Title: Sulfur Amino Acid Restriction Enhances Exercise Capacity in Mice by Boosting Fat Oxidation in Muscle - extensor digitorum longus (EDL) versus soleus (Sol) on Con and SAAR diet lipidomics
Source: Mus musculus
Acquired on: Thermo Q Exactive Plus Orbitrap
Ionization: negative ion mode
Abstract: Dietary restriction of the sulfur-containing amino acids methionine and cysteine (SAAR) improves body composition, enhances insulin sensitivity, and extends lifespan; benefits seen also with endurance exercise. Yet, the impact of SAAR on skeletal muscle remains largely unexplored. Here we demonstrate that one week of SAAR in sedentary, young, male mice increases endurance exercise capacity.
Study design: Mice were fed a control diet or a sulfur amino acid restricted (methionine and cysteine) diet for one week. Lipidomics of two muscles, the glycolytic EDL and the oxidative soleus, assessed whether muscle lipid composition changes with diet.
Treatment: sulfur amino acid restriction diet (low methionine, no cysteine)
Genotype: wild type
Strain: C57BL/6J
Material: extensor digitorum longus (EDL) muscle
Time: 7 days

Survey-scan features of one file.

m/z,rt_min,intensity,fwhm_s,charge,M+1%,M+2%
223.134,7.55,8.1e5,13,1,12,-
281.212,7.55,4.9e5,67,-,-,-
255.176,7.55,1.8e5,11,-,-,-
222.077,7.55,1.5e5,15,-,-,-
403.225,7.55,1.4e5,11,-,-,-
385.179,7.55,1.1e5,17,-,-,-
519.295,7.55,1.1e5,13,-,-,-
357.170,7.55,1.1e5,14,-,-,-
291.989,7.55,1.0e5,22,-,-,-
215.165,7.57,5.6e5,20,-,-,-
439.307,7.57,5.3e5,43,1,26,-
475.262,7.57,5.2e5,11,1,39,-
297.127,7.57,5.1e5,8,1,23,33
287.166,7.57,3.0e5,31,-,-,-
395.280,7.57,3.0e5,57,-,-,-
419.258,7.57,2.2e5,13,-,-,-
357.208,7.57,2.1e5,38,-,-,-
446.276,7.57,2.0e5,11,-,-,-
459.289,7.57,1.9e5,10,-,-,-
484.337,7.57,1.7e5,25,-,-,-
553.375,7.57,1.6e5,57,-,-,-
367.168,7.57,1.6e5,17,-,-,-
445.273,7.57,1.5e5,15,-,-,-
479.338,7.57,1.5e5,52,-,-,-
460.292,7.57,1.4e5,15,-,-,-
319.156,7.57,1.4e5,20,-,-,-
337.185,7.57,1.3e5,14,-,-,-
391.262,7.57,1.3e5,6,-,-,-
459.274,7.57,1.3e5,13,-,-,-
382.269,7.57,1.2e5,11,-,-,-
310.993,7.57,1.2e5,14,-,-,-
269.140,7.57,1.1e5,13,-,-,-
546.328,7.57,1.1e5,21,-,-,-
504.318,7.57,1.0e5,6,-,-,-
229.181,7.60,5.7e5,29,-,-,-
303.161,7.60,2.7e5,14,-,-,-
309.150,7.60,2.4e5,10,-,-,-
500.359,7.60,2.4e5,8,-,-,-
337.135,7.60,2.3e5,8,-,-,-
347.223,7.60,2.1e5,53,-,-,-
363.218,7.60,2.0e5,64,-,-,-
429.322,7.60,1.6e5,33,-,-,-
203.108,7.60,1.5e5,10,-,-,-
492.201,7.60,1.5e5,17,-,-,-
278.148,7.60,1.4e5,14,-,-,-
321.220,7.60,1.3e5,7,-,-,-
398.219,7.60,1.3e5,6,-,-,-
561.358,7.60,1.2e5,19,-,-,-
315.254,7.62,7.9e5,19,1,19,-
221.191,7.62,3.3e5,10,-,-,-
485.349,7.62,2.4e5,59,-,-,-
389.247,7.62,1.9e5,24,-,-,-
405.204,7.62,1.8e5,6,-,-,-
263.950,7.62,1.8e5,53,-,-,-
295.175,7.62,1.7e5,11,-,-,-
447.288,7.62,1.7e5,24,-,-,-
435.275,7.62,1.6e5,61,-,-,-
433.273,7.62,1.5e5,13,-,-,-
339.131,7.62,1.4e5,7,-,-,-
405.242,7.62,1.3e5,13,-,-,-
259.134,7.62,1.3e5,6,-,-,-
333.244,7.62,1.0e5,8,-,-,-
478.253,7.62,9.9e4,21,-,-,-
397.296,7.64,9.3e5,18,1,26,-
337.206,7.64,8.5e5,21,-,-,-
301.145,7.64,6.1e5,10,-,-,-
441.323,7.64,5.6e5,46,-,-,-
351.254,7.64,3.7e5,38,1,28,-
497.349,7.64,3.4e5,47,1,31,-
270.208,7.64,2.6e5,11,-,-,-
285.186,7.64,2.3e5,14,-,-,-
433.215,7.64,1.9e5,17,-,-,-
461.268,7.64,1.4e5,15,-,-,-
201.113,7.64,1.1e5,31,-,-,-
557.406,7.64,1.1e5,14,-,-,-
400.279,7.64,1.1e5,11,-,-,-
389.234,7.64,1.0e5,13,-,-,-
463.284,7.64,1.0e5,10,-,-,-
287.223,7.67,9.1e5,24,1,22,-
315.161,7.67,8.7e5,11,1,19,-
435.148,7.67,2.4e5,8,-,-,-
557.321,7.67,1.9e5,15,1,46,-
361.239,7.67,1.6e5,60,-,-,-
497.068,7.67,1.4e5,10,-,-,-
498.062,7.69,5.0e5,15,-,-,-
429.334,7.69,4.1e5,11,-,-,-
407.188,7.69,3.4e5,14,-,-,-
231.176,7.69,2.7e5,21,-,-,-
289.181,7.69,2.5e5,61,-,-,-
422.328,7.69,2.3e5,8,-,-,-
397.200,7.69,2.2e5,19,-,-,-
476.038,7.69,1.6e5,14,-,-,-
564.353,7.69,1.4e5,6,-,-,-
383.144,7.69,1.4e5,22,-,-,-
222.158,7.69,1.3e5,11,-,-,-
323.188,7.71,9.3e5,15,1,21,-
220.147,7.71,6.8e5,10,-,-,-
552.331,7.71,5.3e5,11,1,37,-
291.197,7.71,4.0e5,60,-,-,-
323.259,7.71,2.8e5,26,-,-,-
539.359,7.71,2.0e5,63,-,-,-
517.332,7.71,1.5e5,11,-,-,-
478.035,7.71,1.4e5,10,-,-,-
269.354,7.71,1.1e5,11,-,-,-
355.204,7.73,5.5e5,14,-,-,-
499.365,7.73,3.5e5,57,-,-,-
541.375,7.73,2.7e5,52,-,-,-
341.206,7.73,1.9e5,7,-,-,-
357.301,7.73,1.9e5,18,-,-,-
303.233,7.73,1.7e5,20,-,-,-
478.054,7.73,1.7e5,15,-,-,-
567.391,7.73,1.6e5,64,-,-,-
234.976,7.73,1.2e5,139,-,-,-
267.233,7.73,1.2e5,25,-,-,-
357.202,7.73,1.2e5,7,-,-,-
421.259,7.73,1.1e5,18,-,-,-
365.270,7.76,8.7e5,15,1,27,-
332.195,7.76,6.9e5,13,-,-,-
371.281,7.76,5.8e5,31,1,22,-
511.364,7.76,3.5e5,59,1,31,-
465.181,7.76,2.8e5,17,-,-,-
239.067,7.76,2.3e5,11,-,-,-
429.205,7.76,2.1e5,15,-,-,-
477.187,7.76,2.1e5,11,-,-,-
631.402,7.76,2.0e5,10,-,-,-
649.411,7.76,1.9e5,8,-,-,-
494.030,7.76,1.7e5,6,-,-,-
480.051,7.76,1.6e5,13,-,-,-
701.391,7.76,1.5e5,20,-,-,-
467.179,7.76,1.5e5,17,-,-,-
493.354,7.76,1.5e5,34,-,-,-
581.406,7.76,1.5e5,64,-,-,-
292.200,7.76,1.3e5,11,-,-,-
474.307,7.76,1.3e5,11,-,-,-
492.033,7.76,1.2e5,7,-,-,-
595.422,7.76,1.1e5,52,-,-,-
627.370,7.78,8.0e5,7,1,47,-
478.017,7.78,6.5e5,7,-,-,-
371.140,7.78,5.1e5,10,-,-,-
649.352,7.78,4.1e5,7,-,-,-
467.338,7.78,3.9e5,59,1,31,-
567.296,7.78,3.0e5,10,-,-,-
443.339,7.78,2.4e5,26,-,-,-
322.239,7.78,2.2e5,7,-,-,-
595.312,7.78,2.2e5,8,-,-,-
513.380,7.78,2.2e5,71,-,-,-
409.169,7.78,2.0e5,7,-,-,-
442.327,7.78,2.0e5,42,-,-,-
382.305,7.78,1.9e5,13,-,-,-
629.385,7.78,1.8e5,6,-,-,-
736.516,7.78,1.8e5,7,-,-,-
632.404,7.78,1.6e5,8,-,-,-
472.027,7.78,1.6e5,6,-,-,-
646.384,7.78,1.4e5,7,-,-,-
221.889,7.78,1.4e5,8,-,-,-
413.195,7.78,1.3e5,8,-,-,-
681.378,7.78,1.3e5,7,-,-,-
417.278,7.78,1.2e5,15,-,-,-
387.217,7.78,1.0e5,13,-,-,-
411.312,7.80,9.4e5,24,1,36,-
285.244,7.80,6.6e5,22,1,26,-
379.248,7.80,5.8e5,80,-,-,-
469.354,7.80,5.0e5,36,1,30,-
611.434,7.80,4.1e5,7,1,43,-
350.233,7.80,3.0e5,8,-,-,-
371.317,7.80,2.8e5,17,-,-,-
437.328,7.80,2.2e5,47,-,-,-
585.343,7.80,2.2e5,6,-,-,-
659.396,7.80,2.0e5,7,-,-,-
645.382,7.80,2.0e5,7,-,-,-
503.316,7.80,1.9e5,28,-,-,-
398.159,7.80,1.8e5,10,-,-,-
587.265,7.80,1.6e5,13,-,-,-
411.158,7.80,1.4e5,11,-,-,-
544.350,7.80,1.2e5,17,-,-,-
601.361,7.80,1.2e5,10,-,-,-
327.233,7.80,1.2e5,10,-,-,-
349.215,7.80,1.1e5,29,-,-,-
540.399,7.80,1.0e5,7,-,-,-
385.296,7.83,9.5e5,24,1,25,-
303.197,7.83,6.0e5,29,1,26,-
506.049,7.83,5.1e5,10,1,21,72
712.517,7.83,2.5e5,7,-,-,-
555.391,7.83,2.1e5,46,-,-,-
373.137,7.83,1.8e5,7,-,-,-
633.415,7.83,1.7e5,10,-,-,-
338.209,7.83,1.6e5,17,-,-,-
372.218,7.83,1.5e5,8,-,-,-
510.042,7.83,1.2e5,8,-,-,-
505.331,7.83,1.2e5,10,-,-,-
427.210,7.85,3.8e5,13,-,-,-
306.216,7.85,2.8e5,40,-,-,-
414.359,7.85,2.3e5,10,-,-,-
540.353,7.85,1.6e5,14,-,-,-
354.338,7.85,1.5e5,10,-,-,-
537.379,7.85,1.4e5,61,-,-,-
344.223,7.85,1.2e5,11,-,-,-
409.200,7.85,1.2e5,7,-,-,-
532.349,7.85,1.2e5,15,-,-,-
309.102,7.85,1.1e5,56,-,-,-
